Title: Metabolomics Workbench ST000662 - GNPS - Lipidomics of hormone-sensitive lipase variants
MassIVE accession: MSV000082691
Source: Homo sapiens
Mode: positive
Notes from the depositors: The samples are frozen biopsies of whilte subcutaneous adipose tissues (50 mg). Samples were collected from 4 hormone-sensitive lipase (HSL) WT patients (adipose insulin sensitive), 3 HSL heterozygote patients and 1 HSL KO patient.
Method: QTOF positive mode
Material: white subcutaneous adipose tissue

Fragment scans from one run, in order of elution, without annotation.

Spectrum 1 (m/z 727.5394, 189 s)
309.2104:13 383.2486:4 443.2672:11 667.5184:100 727.5385:15

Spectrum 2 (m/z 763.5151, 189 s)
309.2110:13 383.2478:8 401.2566:5 419.2214:6 475.2958:3 599.2582:1 635.4874:12 653.5024:13 667.5245:1 678.4499:1 703.2489:1 705.4619:2 727.5397:20 763.5167:100

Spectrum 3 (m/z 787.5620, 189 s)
309.2092:21 327.2198:3 383.2468:8 401.2563:6 441.8758:2 443.2674:76 635.4869:8 653.5095:9 727.5403:39 769.4823:3 787.5601:100

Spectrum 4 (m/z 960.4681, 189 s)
616.1781:100 617.1808:11 618.1835:11 675.2442:4 676.2344:6 900.4979:4

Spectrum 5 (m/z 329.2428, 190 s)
59.0651:5 71.0892:4 95.0849:3 98.9848:5 148.8876:2 171.1145:2 232.9813:4 250.9976:1 269.0224:5 293.3017:2 311.1030:2 312.2529:2 313.1404:1 329.2425:100

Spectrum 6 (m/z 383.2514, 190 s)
309.2086:9 323.2254:100 324.2294:5 341.2381:7 383.2561:29

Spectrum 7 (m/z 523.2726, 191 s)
59.0613:6 116.9727:9 195.0344:23 217.0181:36 238.9999:93 329.2444:26 446.3755:14 461.1819:5 465.2422:9 478.3864:19 481.2159:9 482.2203:83 500.2173:5 523.2712:100

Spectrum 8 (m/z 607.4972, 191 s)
217.0168:52 262.9798:8 323.2257:100 341.2399:4 413.2649:92 431.3813:15 547.2461:20 563.2562:14 607.4935:91

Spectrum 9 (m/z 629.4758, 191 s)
59.0670:4 195.0334:2 435.2045:2 569.1625:3 569.3669:5 593.4319:7 611.4390:2 629.4791:100

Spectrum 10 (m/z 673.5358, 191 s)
195.0334:8 329.2412:13 461.3781:11 479.3805:13 479.3974:9 556.1882:6 557.1647:7 613.5007:5 614.1826:30 615.1844:41 616.1772:100 632.1718:7 638.1681:5 673.5270:25

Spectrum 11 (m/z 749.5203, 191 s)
195.0310:3 437.2477:5 464.9690:3 465.2524:14 615.4658:13 616.1820:4 629.4823:6 631.1604:5 631.1993:4 632.1696:7 654.1309:18 689.4971:48 705.5049:4 749.5187:100

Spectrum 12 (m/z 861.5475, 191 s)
325.0436:4 503.2398:15 517.2625:9 533.3496:3 577.2737:12 577.2896:8 633.1902:7 634.1834:9 667.1663:3 801.5353:3 826.5367:5 826.5610:8 843.5740:4 861.5569:100

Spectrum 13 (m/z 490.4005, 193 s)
59.0637:30 100.1127:10 166.0475:5 195.0358:13 250.1774:6 313.2752:17 347.2094:9 414.3460:29 432.3657:24 432.3839:5 455.3435:14 455.3761:18 473.3401:8 490.3999:100

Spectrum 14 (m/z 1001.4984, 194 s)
616.1758:100 661.1719:6 1001.4996:49

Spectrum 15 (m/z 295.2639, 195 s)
95.0863:4 101.1082:10 116.9683:66 133.1025:4 134.9780:6 135.1210:5 152.9893:4 195.0358:100 196.0402:4 212.1433:6 237.0833:92 245.2255:7 263.2357:18 295.2639:21

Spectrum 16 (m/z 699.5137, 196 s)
505.3769:4 521.1468:3 522.1440:12 594.1681:4 595.1705:23 638.1616:8 639.1636:100 640.1619:6 657.1728:12 699.5161:42

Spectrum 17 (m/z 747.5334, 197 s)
89.0620:1 133.0950:1 177.1129:3 221.1383:2 341.3483:1 385.3691:2 616.1791:3 617.1699:2 685.2137:2 687.3090:1 712.5378:1 729.4767:2 739.0286:5 747.5378:100

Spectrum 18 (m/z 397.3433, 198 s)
59.0636:100 113.1326:4 114.0943:6 149.0231:12 150.0275:18 232.9832:4 249.0744:3 256.9601:9 277.0195:17 337.1862:7 338.9674:7 351.3057:4

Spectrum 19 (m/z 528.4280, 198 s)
109.1021:3 155.1069:8 195.0327:5 213.1489:79 263.2356:4 321.2799:20 339.2928:39 433.3435:4 468.3530:11 487.3927:10 493.3645:4 493.3802:4 511.4029:20 528.4238:100

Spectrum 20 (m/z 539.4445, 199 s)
58.8891:3 59.0633:76 195.0356:4 463.3921:3 481.3885:3 504.3720:5 522.3831:5 539.4387:100

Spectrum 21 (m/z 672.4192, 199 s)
195.0347:12 460.3788:27 467.3676:3 478.3879:41 531.4044:4 555.1733:10 614.1812:100 617.1747:13 637.4580:5 654.1298:35 654.4741:4 654.6338:4 672.4183:39

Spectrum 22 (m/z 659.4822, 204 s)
89.0614:3 133.0863:6 177.1118:4 221.1384:2 265.1644:1 341.3421:2 524.8300:1 559.1650:1 617.1769:1 618.1850:18 650.9674:13 651.4711:3 657.4052:1 659.4818:100

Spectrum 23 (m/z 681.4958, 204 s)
89.0608:2 133.0855:4 177.1126:5 221.1380:3 341.3434:3 487.3965:11 552.3304:2 608.3915:2 621.1832:8 622.1835:7 664.4583:11 672.9801:8 673.4816:5 681.4967:100

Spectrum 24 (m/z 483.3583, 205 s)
59.0630:20 121.0988:1 195.0344:13 290.2928:3 307.2974:3 308.3038:8 423.3293:4 425.2790:4 425.3023:11 430.3690:3 465.3802:6 466.3591:16 483.3589:100

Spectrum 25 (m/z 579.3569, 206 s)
59.0640:5 363.2574:41 381.2650:19 414.9959:1 465.3011:3 483.3141:12 483.4023:1 501.3301:21 519.3221:6 519.3361:4 521.4169:1 543.3349:10 561.3448:19 579.3556:100

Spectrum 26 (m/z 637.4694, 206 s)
89.0610:4 133.0860:8 177.1117:5 221.1392:2 341.3397:2 353.2195:2 385.3676:2 502.8145:2 619.4203:1 628.9573:15 629.4565:4 635.3921:1 635.4844:1 637.4692:100

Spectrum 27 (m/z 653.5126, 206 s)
59.0632:10 101.1106:1 133.0866:2 195.0389:7 339.1137:2 557.2913:2 558.1608:6 615.1801:6 616.1595:2 616.1700:6 617.1877:1 622.5049:1 653.5114:100

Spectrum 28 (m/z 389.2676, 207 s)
116.9687:35 134.9787:4 149.0230:5 195.0359:100 371.0547:18

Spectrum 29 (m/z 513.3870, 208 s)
59.0645:100 156.0658:27 195.0349:7 254.1372:4 391.0356:21 453.2218:11 462.3593:6 493.2673:17

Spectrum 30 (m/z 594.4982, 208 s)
89.0624:19 133.0855:26 134.0913:5 177.1126:16 221.1378:11 358.3682:8 451.2774:7 459.7937:11 577.4674:49 585.4409:5 585.9321:86 586.4364:18 592.5569:5 594.4899:100
